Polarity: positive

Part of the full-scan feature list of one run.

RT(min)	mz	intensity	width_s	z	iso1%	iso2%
11.68	115.972	2.1e1	4	-	-	-
11.69	165.982	1.4e1	3	-	-	-
11.70	261.215	2.1e1	6	-	-	-
11.71	141.963	4.4e1	12	-	-	-
11.72	158.964	4.9e1	4	-	-	-
11.72	158.001	2.4e1	19	-	-	-
11.73	651.176	2.3e1	7	-	-	-
11.73	653.170	2.1e1	3	-	-	-
11.75	580.269	2.0e1	4	-	-	-
11.75	130.008	1.4e1	15	-	-	-
11.75	128.952	2.1e1	10	-	-	-
11.76	184.986	3.1e1	10	-	-	-
11.76	524.264	1.3e1	5	-	-	-
11.77	158.961	5.6e1	6	-	-	-
11.77	306.263	1.6e1	5	-	-	-
11.78	366.365	1.8e1	3	-	-	-
11.78	350.136	1.5e1	5	-	-	-
11.79	523.237	3.8e1	6	-	-	-
11.80	115.968	2.4e1	12	-	-	-
11.80	143.960	2.3e1	3	-	-	-
11.80	478.264	2.1e1	6	-	-	-
11.81	113.016	1.5e1	2	-	-	-
11.82	454.260	3.1e1	5	-	-	-
11.83	140.997	2.2e1	4	-	-	-
11.87	223.981	1.5e1	5	-	-	-
11.87	112.522	1.3e1	4	-	-	-
11.88	143.960	3.1e1	4	-	-	-
11.88	186.955	3.0e1	3	-	-	-
11.88	158.004	2.6e1	10	-	-	-
11.88	529.212	2.1e1	4	-	-	-
11.88	145.955	1.6e1	4	-	-	-
11.89	184.983	2.4e1	7	-	-	-
11.89	490.242	2.2e1	7	-	-	-
11.89	100.014	1.2e1	6	-	-	-
11.91	434.210	2.6e1	4	-	-	-
11.91	508.247	1.4e1	5	-	-	-
11.91	130.966	1.4e1	5	-	-	-
11.91	253.046	1.4e1	6	-	-	-
11.92	101.073	1.4e1	8	-	-	-
11.94	140.996	1.9e1	5	-	-	-
11.95	455.189	4.7e1	8	-	-	-
11.95	111.522	3.2e1	17	-	-	-
11.97	261.216	3.1e1	5	-	-	-
11.98	184.978	2.4e1	7	-	-	-
11.99	141.964	3.6e1	5	-	-	-
12.00	528.366	2.6e1	3	-	-	-
12.01	113.966	3.2e1	6	-	-	-
12.01	184.985	3.2e1	8	-	-	-
12.02	143.961	2.7e1	5	-	-	-
12.02	533.341	1.7e1	4	-	-	-
12.02	130.971	1.4e1	8	-	-	-
12.03	277.206	5.4e1	6	-	-	-
12.03	489.308	3.4e1	4	-	-	-
12.04	158.962	5.5e1	19	1	13	-
12.04	356.132	1.2e1	4	-	-	-
12.05	677.327	1.8e1	4	-	-	-
12.05	839.425	1.3e1	5	-	-	-
12.06	445.290	6.3e1	3	-	-	-
12.06	440.329	5.2e1	6	1	27	-
12.07	380.313	5.9e1	5	-	-	-
12.07	396.307	3.8e1	5	-	-	-
12.07	423.311	2.9e1	4	-	-	-
12.08	410.322	3.6e1	5	-	-	-
12.08	145.956	1.6e1	4	-	-	-
12.08	415.187	1.4e1	4	-	-	-
12.09	128.953	1.9e1	8	-	-	-
12.12	184.979	3.6e1	4	-	-	-
12.12	241.876	1.9e1	6	-	-	-
12.13	476.247	2.3e1	3	-	-	-
12.13	165.987	1.3e1	10	-	-	-
12.14	597.259	3.5e1	7	-	-	-
12.14	161.093	1.8e1	5	-	-	-
12.14	130.967	1.6e1	11	-	-	-
12.14	140.990	1.6e1	3	-	-	-
12.16	262.129	4.5e1	4	-	-	-
12.16	580.253	2.9e1	4	-	-	-
12.16	115.969	2.7e1	22	-	-	-
12.16	158.002	1.8e1	5	-	-	-
12.17	297.129	2.6e1	5	-	-	-
12.19	579.249	5.7e1	6	-	-	-
12.19	110.022	3.3e1	26	-	-	-
12.19	128.958	1.4e1	5	-	-	-
12.19	518.287	6.0e1	6	-	-	-
12.21	130.972	1.4e1	4	-	-	-
12.22	140.961	1.4e1	3	-	-	-
12.24	143.959	2.7e1	6	-	-	-
12.24	182.963	2.3e1	3	-	-	-
12.24	130.010	1.4e1	6	-	-	-
12.25	111.524	3.1e1	20	-	-	-
12.25	141.986	2.3e1	3	-	-	-
12.26	277.209	5.1e1	3	-	-	-
12.27	544.299	2.4e1	5	-	-	-
12.27	415.199	2.2e1	8	-	-	-
12.27	112.519	1.9e1	10	-	-	-
12.27	839.439	1.7e1	3	-	-	-
12.27	100.014	1.4e1	9	-	-	-
12.29	139.990	4.7e1	45	-	-	-
12.30	335.247	4.9e1	7	-	-	-
12.31	145.949	2.3e1	4	-	-	-
12.31	113.018	2.0e1	29	-	-	-
12.32	111.526	3.2e1	10	-	-	-
12.35	158.959	4.7e1	10	-	-	-
12.35	336.249	1.4e1	7	-	-	-
12.36	139.992	4.7e1	8	-	-	-
12.36	839.421	1.7e1	7	-	-	-
12.37	128.955	1.8e1	9	-	-	-
12.38	182.957	2.6e1	7	-	-	-
12.39	100.016	1.3e1	10	-	-	-
12.41	145.953	1.4e1	7	-	-	-
12.41	117.962	1.5e1	6	-	-	-
12.42	110.021	2.5e1	13	-	-	-
12.43	156.992	1.5e1	3	-	-	-
12.44	128.951	1.3e1	6	-	-	-
12.45	335.241	5.9e1	13	-	-	-
12.46	143.964	4.0e1	15	-	-	-
12.46	839.420	2.4e1	3	-	-	-
12.47	101.075	2.1e1	9	-	-	-
12.48	143.961	3.1e1	7	-	-	-
12.50	184.985	4.0e1	6	-	-	-
12.52	158.004	2.2e1	3	-	-	-
12.52	145.954	1.7e1	7	-	-	-
12.52	128.956	1.7e1	6	-	-	-
12.53	186.953	1.9e1	5	-	-	-
12.53	165.985	1.6e1	5	-	-	-
12.55	158.960	3.8e1	6	-	-	-
12.55	165.990	1.4e1	7	-	-	-
12.56	141.957	2.8e1	11	-	-	-
12.56	110.024	2.3e1	4	-	-	-
12.57	184.978	3.5e1	5	-	-	-
12.57	139.992	5.2e1	5	-	-	-
12.58	141.985	3.0e1	10	-	-	-
12.59	149.026	4.7e1	6	-	-	-
12.59	158.963	3.4e1	12	-	-	-
12.59	301.127	3.2e1	6	-	-	-
12.59	154.978	1.8e1	5	-	-	-
12.59	100.013	1.3e1	5	-	-	-
12.60	182.966	2.5e1	5	-	-	-
12.61	117.961	1.5e1	5	-	-	-
12.62	839.413	1.7e1	5	-	-	-
12.63	111.522	4.0e1	18	-	-	-
12.65	158.004	1.7e1	4	-	-	-
12.66	165.985	1.7e1	7	-	-	-
12.71	145.954	2.1e1	14	-	-	-
12.71	580.290	1.6e1	4	-	-	-
12.72	115.970	3.0e1	21	-	-	-
12.72	546.286	3.0e1	5	-	-	-
12.73	110.021	2.7e1	11	-	-	-
12.73	895.329	1.2e1	3	-	-	-
12.73	184.984	4.2e1	10	-	-	-
12.74	143.961	4.5e1	11	-	-	-
12.74	182.961	2.9e1	7	-	-	-
12.75	113.969	3.1e1	4	-	-	-
12.75	243.873	2.3e1	9	-	-	-
12.75	839.418	2.1e1	10	-	-	-
12.75	137.964	1.5e1	5	-	-	-
12.76	303.676	1.2e1	4	-	-	-
12.78	588.322	4.2e1	4	-	-	-
12.78	100.015	1.3e1	8	-	-	-
12.79	158.000	2.7e1	7	-	-	-
12.79	241.882	1.8e1	5	-	-	-
12.80	101.081	1.7e1	9	-	-	-
12.81	335.243	3.7e1	5	-	-	-
12.81	130.970	1.2e1	5	-	-	-
12.83	340.342	3.3e1	11	-	-	-
12.83	141.963	3.0e1	4	-	-	-
12.84	184.979	4.0e1	8	-	-	-
12.85	113.019	2.7e1	20	-	-	-
12.85	302.968	1.3e1	3	-	-	-
12.86	143.964	4.6e1	6	-	-	-
12.87	471.220	1.7e1	6	-	-	-
12.88	115.970	2.5e1	5	-	-	-
12.88	563.157	2.2e1	5	-	-	-
12.88	243.881	2.0e1	10	-	-	-
12.90	491.239	5.2e1	6	-	-	-
12.90	182.964	2.6e1	7	-	-	-
12.90	473.232	6.0e1	11	-	-	-
12.90	532.230	3.0e1	6	-	-	-
12.90	1017.496	1.7e1	3	-	-	-
12.91	491.247	6.8e1	6	-	-	-
12.92	223.985	1.4e1	4	-	-	-
12.93	565.170	4.7e1	9	-	-	-
12.93	339.269	2.2e1	10	-	-	-
12.93	142.988	1.5e1	8	-	-	-
12.94	113.968	3.4e1	3	-	-	-
12.94	100.014	2.0e1	7	-	-	-
12.95	469.083	1.5e1	4	-	-	-
12.95	184.985	3.6e1	4	-	-	-
12.95	158.964	3.0e1	6	-	-	-
12.95	117.968	1.3e1	9	-	-	-
12.96	532.239	3.9e1	9	-	-	-
12.98	546.297	2.5e1	6	-	-	-
12.99	263.227	1.7e1	5	-	-	-
12.99	473.112	1.6e1	3	-	-	-
12.99	137.965	1.4e1	10	-	-	-
13.00	228.221	2.3e1	4	-	-	-
13.01	140.998	3.3e1	13	-	-	-
13.02	873.438	5.1e1	6	1	54	-
13.02	711.409	5.0e1	5	1	47	-
13.02	143.960	4.3e1	16	-	-	-
13.02	115.968	2.8e1	12	-	-	-
13.02	145.949	1.3e1	5	-	-	-
13.03	531.363	7.8e1	5	-	-	-
13.04	895.407	6.5e1	4	-	-	-
13.04	465.192	4.6e1	6	-	-	-
13.04	659.327	3.2e1	6	-	-	-
13.04	890.474	3.1e1	3	1	39	-
13.04	683.393	1.5e1	3	-	-	-
13.07	158.962	2.6e1	3	-	-	-
13.07	223.988	1.8e1	8	-	-	-
13.07	241.877	1.7e1	6	-	-	-
13.09	839.419	2.7e1	7	-	-	-
13.10	139.990	7.2e1	32	-	-	-
13.11	550.377	1.4e1	8	-	-	-
13.12	531.369	5.4e1	6	-	-	-
13.12	634.397	1.5e1	3	-	-	-
13.12	812.403	2.0e1	6	-	-	-
13.12	890.477	1.9e1	4	-	-	-
13.12	117.963	1.2e1	6	-	-	-
13.13	531.360	6.5e1	5	-	-	-
13.13	895.415	4.0e1	4	1	62	-
13.13	711.422	3.9e1	4	1	46	-
13.13	549.371	3.4e1	5	-	-	-
13.13	891.434	1.3e1	6	-	-	-
13.13	840.426	1.3e1	12	1	46	-
13.14	113.964	2.1e1	5	-	-	-
13.14	301.206	1.4e1	4	-	-	-
13.15	184.983	4.8e1	11	-	-	-
13.15	101.075	1.5e1	3	-	-	-
13.16	100.513	5.0e1	55	-	-	-
13.17	140.995	3.3e1	3	-	-	-
13.17	186.972	2.7e1	4	-	-	-
13.17	353.253	3.3e1	4	1	22	-
13.18	457.207	5.8e1	4	-	-	-
13.18	507.304	1.6e1	3	-	-	-
13.19	113.018	2.9e1	14	-	-	-
13.20	839.433	2.0e1	2	-	-	-
13.20	113.969	1.8e1	6	-	-	-
13.20	137.974	1.4e1	4	-	-	-
13.21	100.513	5.4e1	25	-	-	-
13.21	158.009	1.3e1	4	-	-	-
13.22	418.224	3.9e1	5	-	-	-
13.22	493.130	2.5e1	8	-	-	-
13.22	245.874	1.5e1	7	-	-	-
13.23	435.225	7.9e1	9	1	39	-
13.23	165.986	1.8e1	8	-	-	-
13.23	184.982	5.5e1	9	-	-	-
13.23	101.077	1.7e1	6	-	-	-
13.24	869.421	2.8e1	6	-	-	-
13.25	241.875	2.0e1	8	-	-	-
13.26	243.876	2.9e1	7	-	-	-
13.27	263.231	6.0e1	8	-	-	-
13.27	143.962	4.3e1	20	-	-	-
13.27	839.426	2.2e1	4	-	-	-
13.28	112.521	2.9e1	24	1	14	-
13.28	870.413	2.1e1	3	-	-	-
13.28	178.988	1.2e1	5	-	-	-
13.30	141.956	2.4e1	8	-	-	-
13.30	340.336	1.4e1	3	-	-	-
13.31	493.124	2.1e1	3	-	-	-
13.31	489.143	1.4e1	5	-	-	-
13.33	115.969	2.3e1	9	-	-	-
13.33	591.057	1.5e1	7	-	-	-
13.34	113.019	3.0e1	12	-	-	-
13.34	113.966	2.2e1	4	-	-	-
13.34	436.241	1.5e1	2	-	-	-
13.35	186.975	3.1e1	9	-	-	-
13.36	839.425	2.1e1	3	-	-	-
13.36	113.969	1.8e1	5	-	-	-
13.38	223.983	2.1e1	17	-	-	-
13.38	101.072	1.7e1	5	-	-	-
13.39	243.876	2.6e1	5	-	-	-
13.39	117.964	1.4e1	5	-	-	-
13.39	184.985	4.8e1	4	-	-	-
13.39	140.997	3.2e1	11	-	-	-
13.40	263.221	2.2e1	5	-	-	-
13.40	128.954	1.3e1	6	-	-	-
13.41	507.208	1.9e1	5	-	-	-
13.42	145.952	1.7e1	3	-	-	-
13.43	639.076	3.0e1	10	-	-	-
13.43	435.223	2.5e1	3	-	-	-
13.45	537.150	5.8e1	6	-	-	-
13.45	101.079	1.9e1	4	-	-	-
13.45	313.250	4.6e1	5	-	-	-
13.46	271.080	5.2e1	4	-	-	-
13.46	918.413	1.7e1	5	-	-	-
13.46	269.083	1.6e1	4	-	-	-
13.46	641.064	1.5e1	4	-	-	-
13.46	968.483	1.3e1	4	-	-	-
13.47	1019.371	4.1e1	6	-	-	-
13.48	917.445	4.9e1	8	-	-	-
13.48	112.521	2.1e1	4	-	-	-
13.49	528.291	4.5e1	4	-	-	-
13.49	491.237	4.3e1	10	-	-	-
13.49	713.145	3.3e1	5	-	-	-
13.49	685.060	2.4e1	5	-	-	-
13.49	527.193	1.2e1	5	-	-	-
13.50	578.153	6.5e1	11	-	-	-
13.50	1503.579	4.6e1	5	-	-	-
13.50	538.155	3.5e1	12	-	-	-
13.50	449.223	3.4e1	6	-	-	-
13.50	158.964	2.3e1	10	-	-	-
13.50	1121.271	2.2e1	4	-	-	-
13.50	182.962	2.2e1	4	-	-	-
13.50	989.430	3.6e1	6	-	-	-
13.50	918.428	3.1e1	4	-	-	-
13.50	1025.344	2.5e1	6	-	-	-
13.50	693.133	1.7e1	11	-	-	-
13.50	531.225	1.3e1	7	-	-	-
13.51	711.144	7.6e1	6	-	-	-
13.51	512.188	5.8e1	7	-	-	-
13.51	304.959	5.4e1	7	-	-	-
13.51	1123.286	2.0e1	9	1	60	-
13.52	313.245	7.0e1	8	-	-	-
13.52	271.084	6.2e1	3	-	-	-
13.52	991.465	2.6e1	4	-	-	-
13.52	778.752	1.8e1	8	-	-	-
13.53	537.155	6.6e1	8	-	-	-
13.53	300.960	3.6e1	4	-	-	-
13.53	893.407	3.4e1	6	-	-	-
13.53	509.250	3.0e1	7	-	-	-
13.53	291.096	2.8e1	7	-	-	-
13.53	709.142	2.2e1	6	-	-	-
13.53	338.260	2.2e1	4	-	-	-
13.54	536.157	5.6e1	4	-	-	-
13.54	948.453	3.8e1	7	-	-	-
13.54	113.017	3.1e1	9	-	-	-
13.54	540.654	1.8e1	4	-	-	-
13.55	580.167	2.8e1	4	-	-	-
13.55	1122.275	2.3e1	12	1	70	-
13.55	101.077	2.1e1	4	-	-	-
13.55	1501.589	1.6e1	4	-	-	-
13.56	947.433	7.1e1	4	-	-	-
13.56	1504.578	3.4e1	7	1	94	-
13.56	579.151	2.4e1	6	-	-	-
13.56	112.517	2.1e1	7	-	-	-
13.56	780.769	1.7e1	4	-	-	-
13.56	537.654	1.3e1	6	-	-	-
13.56	337.255	6.7e1	11	-	-	-
13.56	507.225	3.3e1	6	-	-	-
13.56	712.141	2.7e1	9	-	-	-
13.57	1019.376	3.8e1	3	-	-	-
13.57	291.101	3.2e1	6	-	-	-
13.57	1121.255	2.2e1	8	-	-	-
13.58	510.190	2.7e1	3	-	-	-
13.58	269.090	2.1e1	4	-	-	-
13.59	484.241	6.9e1	5	-	-	-
13.59	304.959	5.3e1	4	-	-	-
13.59	1019.355	3.0e1	5	-	-	-
13.59	514.293	1.9e1	3	-	-	-
13.59	709.122	1.9e1	6	-	-	-
13.59	527.199	1.9e1	4	-	-	-
13.60	639.083	3.6e1	7	-	-	-
13.61	917.440	3.4e1	6	-	-	-
13.61	110.023	2.0e1	6	-	-	-
13.61	1505.589	1.5e1	2	-	-	-
13.62	112.521	2.7e1	6	-	-	-
13.63	263.232	1.4e1	3	-	-	-
13.65	291.600	2.4e1	4	-	-	-
13.66	270.086	6.8e1	4	-	-	-
13.66	685.067	1.6e1	5	-	-	-
13.67	141.987	3.0e1	5	-	-	-
13.67	142.990	1.3e1	9	-	-	-
13.68	113.020	2.4e1	2	-	-	-
13.69	223.982	2.0e1	9	-	-	-
13.70	115.970	2.7e1	18	-	-	-
13.70	839.407	2.7e1	6	-	-	-
13.70	538.171	1.9e1	5	-	-	-
13.71	417.216	5.3e1	18	-	-	-
13.72	277.207	5.4e1	4	1	28	-
13.72	165.982	1.9e1	5	-	-	-
13.72	376.294	3.9e1	4	-	-	-
13.72	333.122	2.9e1	5	-	-	-
13.72	182.964	2.9e1	4	-	-	-
13.73	140.998	3.3e1	13	-	-	-
13.73	243.879	3.1e1	4	-	-	-
13.73	319.281	2.5e1	6	-	-	-
13.74	223.985	2.4e1	4	-	-	-
13.74	556.405	1.7e1	3	-	-	-
13.74	117.966	1.4e1	2	-	-	-
13.76	140.993	3.8e1	8	-	-	-
13.76	112.521	3.3e1	14	-	-	-
13.76	113.972	1.7e1	4	-	-	-
13.77	743.402	1.6e1	5	-	-	-
13.77	256.910	1.6e1	3	-	-	-
13.78	747.370	4.2e1	6	-	-	-
13.78	747.362	4.9e1	4	-	-	-
13.78	564.360	1.5e1	6	-	-	-
13.79	139.992	7.7e1	5	-	-	-
13.79	101.079	2.2e1	7	-	-	-
13.79	546.348	2.2e1	4	-	-	-
13.79	141.953	1.5e1	5	-	-	-
13.80	525.347	2.5e1	3	-	-	-
13.80	839.422	2.3e1	6	-	-	-
13.82	113.968	1.3e1	4	-	-	-
13.83	184.987	6.5e1	8	-	-	-
13.83	165.988	2.0e1	11	-	-	-
13.83	280.251	2.6e1	4	-	-	-
13.83	263.230	2.3e1	5	-	-	-
13.84	139.990	7.6e1	48	-	-	-
13.84	110.022	1.8e1	19	-	-	-
